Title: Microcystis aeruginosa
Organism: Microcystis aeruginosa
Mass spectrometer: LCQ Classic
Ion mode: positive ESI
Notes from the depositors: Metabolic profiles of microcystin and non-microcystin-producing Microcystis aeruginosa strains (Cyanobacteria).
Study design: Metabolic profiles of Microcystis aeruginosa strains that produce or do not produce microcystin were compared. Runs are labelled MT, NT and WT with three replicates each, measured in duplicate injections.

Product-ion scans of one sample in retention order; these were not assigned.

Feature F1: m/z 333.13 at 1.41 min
- 229.986; 100
- 273.903; 70
- 299.916; 59
- 303.012; 49
- 317.795; 29
- 264.978; 20
- 186.081; 16
- 286.999; 13
- 255.918; 10
- 211.957; 9
- 255.054; 7
- 211.213; 4
- 271.102; 4
- 300.912; 4
- 314.909; 3
- 281.848; 3
- 226.880; 3
- 186.922; 3
- 266.072; 2
- 284.951; 2
- 209.038; 2
- 274.893; 2

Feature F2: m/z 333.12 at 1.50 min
- 229.971; 100
- 299.883; 66
- 273.909; 65
- 303.017; 56
- 265.046; 41
- 317.848; 38
- 185.994; 17
- 255.872; 16
- 254.950; 9
- 211.989; 8
- 304.031; 5
- 229.122; 5
- 231.155; 4
- 281.940; 4
- 274.938; 4
- 286.974; 4
- 270.938; 4
- 199.981; 3
- 135.967; 3
- 199.084; 3
- 191.985; 3
- 210.815; 2

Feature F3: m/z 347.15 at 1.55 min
- 302.983; 100
- 332.021; 20
- 235.227; 14
- 209.092; 10
- 253.046; 9
- 304.138; 7
- 313.816; 6
- 243.776; 6
- 271.969; 5
- 228.152; 5
- 149.172; 5
- 300.677; 4
- 197.216; 4

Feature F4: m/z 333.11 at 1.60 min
- 229.995; 100
- 273.869; 67
- 299.944; 57
- 302.943; 46
- 265.007; 21
- 317.849; 14
- 227.895; 10
- 287.023; 10
- 186.154; 8
- 255.061; 7
- 287.920; 6
- 200.181; 5
- 285.152; 5
- 303.930; 5
- 314.963; 4
- 212.198; 4
- 255.977; 4
- 182.040; 4
- 212.894; 3
- 281.936; 3
- 243.135; 3
- 230.950; 3

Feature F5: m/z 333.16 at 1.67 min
- 299.896; 100
- 229.933; 81
- 273.939; 65
- 302.933; 44
- 317.798; 31
- 274.978; 19
- 133.976; 12
- 185.938; 11
- 265.049; 9
- 269.707; 9
- 254.311; 8
- 256.210; 7
- 304.289; 5
- 318.695; 5
- 212.144; 5
- 165.854; 5
- 238.908; 4
- 315.917; 3
- 227.254; 3
- 211.078; 3
- 286.850; 2
- 245.070; 2

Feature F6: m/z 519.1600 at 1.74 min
- 447.077; 100
- 429.097; 83
- 500.884; 79
- 315.874; 46
- 447.959; 14
- 316.990; 12
- 411.065; 12
- 399.188; 9
- 225.886; 8
- 502.878; 8
- 412.014; 8
- 243.888; 7
- 502.258; 6
- 208.036; 5
- 429.948; 5
- 459.263; 4
- 501.493; 4
- 297.993; 3
- 298.761; 3
- 426.923; 2

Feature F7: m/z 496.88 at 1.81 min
- 478.742; 100
- 203.643; 50
- 275.403; 18
- 453.760; 13

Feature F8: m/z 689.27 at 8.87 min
- 311.102; 100
- 647.274; 28
- 210.156; 23
- 491.023; 23
- 310.213; 14
- 333.775; 14
- 672.742; 12
- 671.336; 11
- 455.906; 10
- 250.163; 10
- 654.950; 10
- 293.871; 9
- 473.473; 8
- 518.866; 7
- 639.478; 6
- 338.119; 6
- 628.918; 5

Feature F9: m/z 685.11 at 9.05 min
- 667.086; 100
- 528.765; 43
- 624.797; 14
- 428.912; 8
- 436.229; 6
- 355.003; 5
- 359.326; 5
- 638.204; 4

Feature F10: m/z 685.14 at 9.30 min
- 667.092; 100
- 528.854; 23
- 624.954; 11
- 500.101; 2

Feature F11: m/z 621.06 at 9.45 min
- 602.986; 100
- 557.069; 49
- 539.088; 12
- 555.093; 5
- 602.305; 4
- 593.079; 2

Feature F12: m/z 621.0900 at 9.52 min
- 602.999; 100
- 557.091; 46
- 539.053; 22
- 446.060; 17
- 511.078; 11
- 554.905; 10
- 425.870; 7
- 592.979; 5
- 584.715; 5
- 559.753; 4
- 317.114; 4
- 513.325; 3
- 511.996; 3

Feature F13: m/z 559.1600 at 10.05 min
- 488.048; 100
- 476.026; 37
- 489.062; 19
- 477.144; 5
- 405.058; 3

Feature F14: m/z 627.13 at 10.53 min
- 479.919; 100
- 435.988; 67
- 544.000; 57
- 393.006; 11
- 627.125; 3
- 396.892; 2
- 462.025; 2

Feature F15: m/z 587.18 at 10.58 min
- 539.029; 100
- 569.083; 85
- 475.890; 35
- 558.955; 15
- 419.914; 12
- 483.985; 10
- 525.787; 8
- 542.836; 7
- 501.926; 7
- 375.891; 6
- 401.846; 4
- 520.993; 4
- 477.991; 4
- 505.231; 4
- 467.903; 4
- 568.466; 4
- 542.089; 3
- 421.785; 3
- 503.800; 2
- 373.870; 2
- 553.164; 2
- 495.111; 2

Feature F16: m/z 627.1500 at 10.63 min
- 479.896; 100
- 435.960; 72
- 544.016; 45
- 563.082; 10
- 392.863; 7
- 581.169; 4

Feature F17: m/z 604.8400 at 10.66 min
- 540.061; 100
- 541.037; 41
- 539.096; 18
- 538.142; 10
- 585.977; 6
- 512.026; 5
- 522.023; 5
- 586.898; 4
- 513.067; 2

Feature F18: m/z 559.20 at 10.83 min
- 488.018; 100
- 476.100; 57
- 444.103; 48
- 489.039; 21
- 477.130; 13
- 445.129; 11
- 404.972; 4
- 470.030; 2

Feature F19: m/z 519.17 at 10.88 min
- 408.047; 100
- 501.122; 97
- 475.956; 72
- 433.981; 41
- 364.983; 26
- 436.110; 24
- 490.976; 22
- 474.883; 17
- 407.256; 12
- 502.023; 12
- 294.966; 11
- 433.071; 11
- 484.913; 11
- 390.805; 11
- 416.133; 9
- 447.914; 9
- 431.987; 8
- 382.003; 7
- 476.944; 7
- 491.787; 7
- 250.786; 6
- 444.954; 6

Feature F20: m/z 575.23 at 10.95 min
- 461.976; 100
- 418.024; 49
- 492.033; 29
- 462.979; 17
- 419.029; 8
- 493.051; 7
- 378.947; 4

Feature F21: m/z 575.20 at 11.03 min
- 461.915; 100
- 417.970; 46
- 491.972; 31
- 462.919; 21
- 419.023; 11
- 492.993; 8
- 378.977; 5

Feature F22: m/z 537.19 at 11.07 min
- 519.003; 100
- 509.011; 14
- 466.044; 13
- 501.046; 9
- 447.966; 9
- 520.123; 8
- 491.102; 7
- 475.038; 6
- 465.018; 5
- 502.220; 5
- 308.763; 3
- 337.010; 3
- 438.031; 3
- 364.993; 3
- 419.922; 3
- 222.846; 3
- 508.050; 2
- 279.925; 2
- 239.966; 2

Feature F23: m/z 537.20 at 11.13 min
- 519.110; 100
- 509.084; 15
- 465.033; 13
- 520.131; 11
- 448.051; 10
- 466.012; 8
- 491.001; 7
- 475.234; 7
- 501.264; 5
- 336.787; 5
- 364.706; 5
- 308.904; 3
- 420.088; 3
- 270.032; 3
- 510.028; 2
- 492.393; 2
- 408.031; 2
- 480.088; 2
- 222.777; 2

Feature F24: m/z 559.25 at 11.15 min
- 531.187; 100
- 515.173; 57
- 488.036; 24
- 532.193; 20
- 541.136; 19
- 475.988; 10
- 514.565; 10
- 486.522; 10
- 516.133; 9
- 429.988; 8
- 457.804; 7
- 444.088; 6
- 491.223; 4
- 487.193; 4
- 499.258; 4
- 381.183; 3
- 489.187; 3
- 542.274; 3
- 529.325; 3
- 510.821; 2
- 474.960; 2

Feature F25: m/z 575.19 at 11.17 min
- 461.948; 100
- 417.906; 52
- 491.879; 21
- 462.896; 17
- 492.952; 12
- 304.320; 4
- 275.264; 3
- 538.112; 3
- 555.884; 2

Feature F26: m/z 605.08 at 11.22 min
- 587.003; 100
- 576.965; 13
- 476.013; 12
- 559.034; 10
- 557.052; 5
- 569.097; 3
- 532.977; 2
- 539.131; 2
- 503.818; 2

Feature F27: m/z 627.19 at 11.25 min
- 583.109; 100
- 609.138; 60
- 599.082; 31
- 568.152; 23
- 581.117; 16
- 555.088; 11
- 524.054; 5
- 520.087; 5
- 583.911; 5
- 535.975; 4
- 582.388; 3
- 479.975; 3
- 610.101; 3
- 579.172; 3
- 436.030; 3
- 507.880; 2
- 537.204; 2
- 519.115; 2

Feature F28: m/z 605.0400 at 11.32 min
- 587.044; 100
- 475.957; 21
- 576.774; 17
- 558.976; 6
- 541.358; 4
- 539.133; 3
- 556.912; 3
- 532.698; 3
- 294.742; 3
- 542.023; 3
- 419.958; 2

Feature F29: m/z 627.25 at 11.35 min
- 608.992; 100
- 583.146; 79
- 480.078; 38
- 435.965; 33
- 544.546; 27
- 609.932; 18
- 535.683; 14
- 600.256; 12
- 498.780; 11
- 569.005; 11
- 481.049; 9
- 507.728; 8
- 552.918; 7
- 581.193; 7
- 591.108; 7
- 583.988; 4

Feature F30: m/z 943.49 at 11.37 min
- 925.337; 100
- 730.215; 76
- 712.285; 42
- 926.299; 41
- 731.224; 13
- 713.219; 8
- 578.463; 5
- 694.208; 5
- 915.254; 4
- 439.286; 4
- 898.251; 2
- 694.922; 2

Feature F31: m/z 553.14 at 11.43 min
- 525.047; 100
- 535.052; 95
- 423.964; 44
- 507.052; 31
- 481.049; 16
- 451.870; 4
- 480.050; 3
- 463.959; 3
- 439.844; 3
- 536.054; 3
- 425.013; 3
- 507.899; 3
- 508.965; 3

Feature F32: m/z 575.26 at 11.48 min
- 461.930; 100
- 531.169; 78
- 417.961; 68
- 556.989; 55
- 516.020; 22
- 548.370; 20
- 532.143; 19
- 558.194; 15
- 517.279; 14
- 492.219; 14
- 418.757; 14
- 462.828; 10
- 503.188; 9
- 528.974; 7
- 546.743; 6
- 460.670; 6
- 498.106; 5
- 493.045; 5
- 490.009; 5
- 459.733; 4
- 444.975; 3

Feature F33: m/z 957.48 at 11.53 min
- 939.329; 100
- 744.347; 45
- 726.376; 42
- 940.338; 21
- 745.362; 12
- 727.390; 7
- 708.395; 7

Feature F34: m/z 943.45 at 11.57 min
- 925.285; 100
- 728.108; 12
- 712.322; 11
- 730.214; 8
- 711.661; 4
- 729.209; 4
- 924.394; 3
- 827.448; 3
- 713.307; 3
- 710.872; 3

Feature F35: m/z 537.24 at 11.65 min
- 519.060; 100
- 407.948; 15
- 491.036; 14
- 518.232; 11
- 465.010; 9
- 509.086; 8
- 435.961; 6
- 493.021; 6
- 463.966; 2
- 492.032; 2

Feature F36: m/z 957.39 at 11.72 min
- 939.272; 100
- 744.270; 51
- 726.250; 45
- 940.379; 9
- 745.401; 7
- 727.272; 5
- 708.262; 3
- 938.103; 2
- 763.243; 2

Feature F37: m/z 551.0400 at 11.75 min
- 533.042; 100
- 522.999; 62
- 505.066; 11
- 421.933; 7
- 508.017; 2
- 515.121; 2
- 196.924; 2

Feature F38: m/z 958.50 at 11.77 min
- 939.343; 100
- 744.281; 75
- 940.365; 46
- 726.302; 28
- 727.373; 20
- 745.318; 15
- 708.278; 6
- 941.392; 4
- 746.230; 3
- 453.264; 2

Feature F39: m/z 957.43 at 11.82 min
- 939.284; 100
- 744.235; 61
- 726.249; 41
- 745.296; 21
- 940.366; 14
- 727.134; 11
- 708.168; 6
- 554.179; 3
- 434.898; 2

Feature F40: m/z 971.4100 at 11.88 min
- 953.329; 100
- 726.241; 68
- 744.269; 58
- 954.299; 19
- 758.408; 10
- 727.222; 7
- 745.377; 7
- 674.824; 5
- 841.534; 4
- 466.899; 4
- 759.581; 4
- 588.641; 4
- 486.551; 4
- 708.268; 3
- 816.362; 3
- 370.036; 3
- 823.327; 3
- 836.293; 3
- 911.613; 3

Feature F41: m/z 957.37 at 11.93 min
- 939.316; 100
- 726.316; 69
- 744.310; 65
- 940.439; 29
- 745.247; 13
- 727.321; 8
- 708.423; 8
- 627.683; 5
- 709.547; 4
- 547.355; 4
- 592.153; 4
- 457.887; 3
- 911.117; 3
- 773.947; 3
- 570.053; 3
- 409.087; 3
- 698.210; 3
- 929.407; 3
- 934.545; 2
- 922.382; 2
- 822.025; 2

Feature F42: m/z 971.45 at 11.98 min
- 953.575; 100
- 679.185; 23
- 713.018; 19
- 743.954; 15
- 456.956; 12
- 726.218; 10
- 708.459; 10
- 745.345; 10
- 836.225; 9
- 383.844; 8
- 954.733; 8
- 744.556; 5

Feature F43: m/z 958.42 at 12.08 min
- 939.314; 100
- 940.255; 49
- 744.303; 39
- 726.300; 19
- 727.150; 16
- 708.299; 7
- 745.276; 5
- 708.969; 5
- 453.067; 4
- 481.486; 3
- 696.444; 2
- 471.311; 2

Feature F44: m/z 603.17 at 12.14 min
- 445.976; 100
- 489.895; 66
- 559.027; 62
- 401.968; 11
- 584.947; 8
- 492.027; 8
- 554.852; 6
- 574.931; 6
- 538.893; 5
- 557.135; 4
- 544.309; 3

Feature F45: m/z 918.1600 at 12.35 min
- 715.154; 100
- 733.110; 91
- 369.920; 75
- 801.099; 67
- 818.989; 61
- 486.932; 48
- 528.909; 32
- 691.978; 27
- 500.828; 25
- 900.133; 19
- 431.688; 18
- 650.077; 17
- 640.059; 15
- 663.844; 12
- 533.136; 9
- 483.211; 8
- 609.562; 8
- 657.929; 7
- 469.150; 7
- 890.023; 7
- 543.318; 5
- 427.874; 5

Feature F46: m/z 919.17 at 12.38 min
- 733.113; 100
- 800.854; 81
- 715.107; 74
- 369.970; 59
- 691.897; 54
- 528.799; 42
- 486.851; 38
- 818.953; 35
- 501.041; 33
- 411.670; 25
- 802.060; 24
- 710.284; 19
- 532.779; 18
- 899.913; 18
- 762.476; 15
- 663.763; 14
- 716.185; 13
- 650.055; 12
- 483.105; 10
- 657.861; 9
- 385.726; 9
- 699.780; 9

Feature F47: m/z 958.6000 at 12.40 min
- 939.235; 100
- 940.348; 98
- 744.340; 87
- 773.255; 62
- 726.327; 50
- 841.180; 21
- 774.265; 20
- 745.298; 19
- 941.320; 16
- 808.185; 15
- 728.419; 14
- 708.475; 14
- 727.279; 12
- 680.256; 11
- 871.973; 9
- 508.965; 8
- 755.282; 8
- 643.900; 8
- 715.221; 7
- 930.759; 7
- 912.244; 6
- 680.941; 6

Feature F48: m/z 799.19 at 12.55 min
- 698.994; 100
- 599.070; 27
- 410.975; 17
- 310.967; 3
- 590.954; 3
- 690.968; 2
- 490.929; 2

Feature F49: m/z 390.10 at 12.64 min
- 332.924; 100
- 288.996; 27
- 333.938; 14
- 290.003; 4

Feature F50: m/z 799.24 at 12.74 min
- 698.996; 100
- 599.023; 31
- 410.794; 14
- 690.535; 8
- 700.168; 4
- 740.719; 3
- 411.729; 3
- 770.489; 3
- 591.291; 2
- 562.235; 2

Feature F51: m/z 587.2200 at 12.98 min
- 539.068; 100
- 569.024; 73
- 476.025; 29
- 419.951; 18
- 558.996; 10
- 543.003; 9
- 501.939; 8
- 522.026; 8
- 541.978; 8
- 521.063; 7
- 376.008; 7
- 484.002; 6
- 467.972; 5
- 495.097; 3
- 270.963; 2
- 552.940; 2
- 440.028; 2
- 541.094; 2
- 516.062; 2

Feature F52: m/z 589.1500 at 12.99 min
- 541.100; 100
- 571.051; 90
- 478.011; 34
- 539.115; 30
- 540.176; 25
- 560.990; 18
- 570.052; 16
- 544.961; 14
- 523.071; 11
- 421.944; 10
- 419.939; 7
- 544.063; 7
- 375.885; 7
- 476.987; 7
- 503.963; 6
- 469.927; 6
- 486.014; 6
- 377.883; 6
- 523.946; 6
- 543.274; 5
- 497.118; 4
- 518.084; 4

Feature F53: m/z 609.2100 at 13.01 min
- 580.960; 100
- 524.024; 19
- 551.914; 18
- 550.011; 15
- 581.898; 10
- 564.989; 10
- 561.090; 4
- 548.036; 4
- 502.032; 2
- 563.081; 2

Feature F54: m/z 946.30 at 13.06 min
- 733.119; 100
- 715.136; 82
- 719.987; 72
- 529.006; 52
- 556.905; 51
- 369.918; 46
- 847.032; 39
- 829.032; 35
- 486.946; 29
- 692.047; 20
- 928.047; 19
- 650.115; 16
- 459.805; 16
- 441.948; 10
- 432.006; 8
- 667.941; 8
- 602.964; 7
- 728.021; 6
- 468.875; 6
- 414.008; 4
- 390.051; 4
- 785.169; 4

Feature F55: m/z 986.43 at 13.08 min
- 773.301; 100
- 968.292; 38
- 869.241; 37
- 708.266; 26
- 887.229; 10
- 690.282; 8
- 755.296; 8
- 871.279; 7
- 656.187; 7
- 825.260; 6
- 942.303; 6
- 754.216; 5
- 726.230; 5
- 851.193; 4
- 870.254; 3
- 612.239; 2
- 924.256; 2

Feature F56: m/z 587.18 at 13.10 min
- 539.060; 100
- 569.002; 63
- 475.971; 27
- 419.939; 18
- 521.139; 12
- 559.059; 10
- 542.977; 10
- 502.049; 8
- 521.904; 5
- 541.927; 4
- 467.863; 4
- 392.030; 4
- 483.957; 3
- 494.851; 3
- 376.021; 3
- 440.044; 2
- 504.018; 2
- 499.980; 2

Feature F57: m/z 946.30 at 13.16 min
- 733.112; 100
- 715.147; 82
- 369.964; 54
- 829.094; 46
- 486.916; 39
- 719.947; 33
- 847.024; 33
- 528.918; 28
- 556.931; 26
- 459.754; 20
- 928.096; 17
- 532.810; 12
- 668.072; 6
- 413.854; 5
- 649.970; 5
- 439.774; 4
- 692.166; 4
- 473.488; 3
- 918.084; 3
- 687.440; 3
- 279.018; 3
- 295.994; 3

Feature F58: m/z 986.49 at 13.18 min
- 773.310; 100
- 869.157; 32
- 708.299; 21
- 968.271; 18
- 942.378; 8
- 690.208; 7
- 940.143; 6
- 870.380; 6
- 886.137; 5
- 726.141; 4
- 656.299; 4
- 852.729; 4
- 753.905; 3
- 825.256; 3
- 958.220; 3
- 771.689; 3
- 841.515; 3
- 613.209; 2
- 924.411; 2
- 674.256; 2
- 755.176; 2
- 381.790; 2

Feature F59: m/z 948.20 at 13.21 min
- 734.033; 100
- 716.172; 56
- 720.937; 54
- 371.111; 47
- 928.897; 40
- 830.211; 32
- 459.878; 30
- 693.109; 28
- 369.799; 28
- 557.844; 27
- 919.612; 21
- 443.050; 20
- 847.698; 19
- 812.242; 19
- 831.795; 18
- 732.994; 17
- 487.905; 17
- 486.663; 16
- 831.136; 15
- 670.554; 15
- 533.247; 14
- 528.918; 14

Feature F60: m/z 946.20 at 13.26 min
- 733.056; 100
- 715.201; 52
- 369.890; 45
- 847.050; 37
- 528.856; 28
- 486.802; 27
- 556.980; 16
- 828.979; 14
- 720.000; 14
- 928.371; 13
- 668.100; 11
- 469.040; 9
- 838.904; 9
- 604.150; 7
- 917.969; 6
- 371.810; 6
- 691.638; 5
- 622.187; 5
- 692.278; 5
- 575.301; 5
- 902.477; 4
- 398.087; 4

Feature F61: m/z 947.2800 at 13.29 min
- 733.103; 100
- 369.897; 63
- 556.889; 36
- 719.958; 36
- 846.978; 35
- 714.975; 26
- 486.808; 23
- 927.822; 19
- 528.817; 19
- 734.115; 18
- 848.098; 18
- 716.021; 17
- 828.979; 15
- 732.491; 10
- 529.929; 10
- 487.910; 9
- 650.128; 9
- 397.898; 8
- 752.409; 7
- 459.751; 7
- 571.288; 6
- 929.429; 6

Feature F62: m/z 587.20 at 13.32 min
- 539.071; 100
- 569.052; 65
- 475.852; 18
- 409.036; 10
- 558.875; 8
- 569.927; 7
- 484.740; 7
- 559.979; 6
- 520.635; 6
- 198.999; 5
- 543.950; 5
- 553.234; 4
- 524.163; 4
- 542.983; 4
- 395.949; 4
- 375.739; 4
- 450.209; 4
- 522.146; 3
- 368.918; 3
- 505.233; 3
- 511.301; 3
- 225.844; 2

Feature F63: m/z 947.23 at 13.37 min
- 733.134; 100
- 715.060; 81
- 486.997; 40
- 370.028; 28
- 529.007; 23
- 716.230; 19
- 846.868; 14
- 928.491; 13
- 828.555; 13
- 459.813; 12
- 556.981; 11
- 900.574; 11
- 557.916; 10
- 669.020; 10
- 829.161; 9
- 371.816; 9
- 901.207; 7
- 911.324; 7
- 847.874; 7
- 414.138; 6
- 832.851; 6
- 734.129; 6
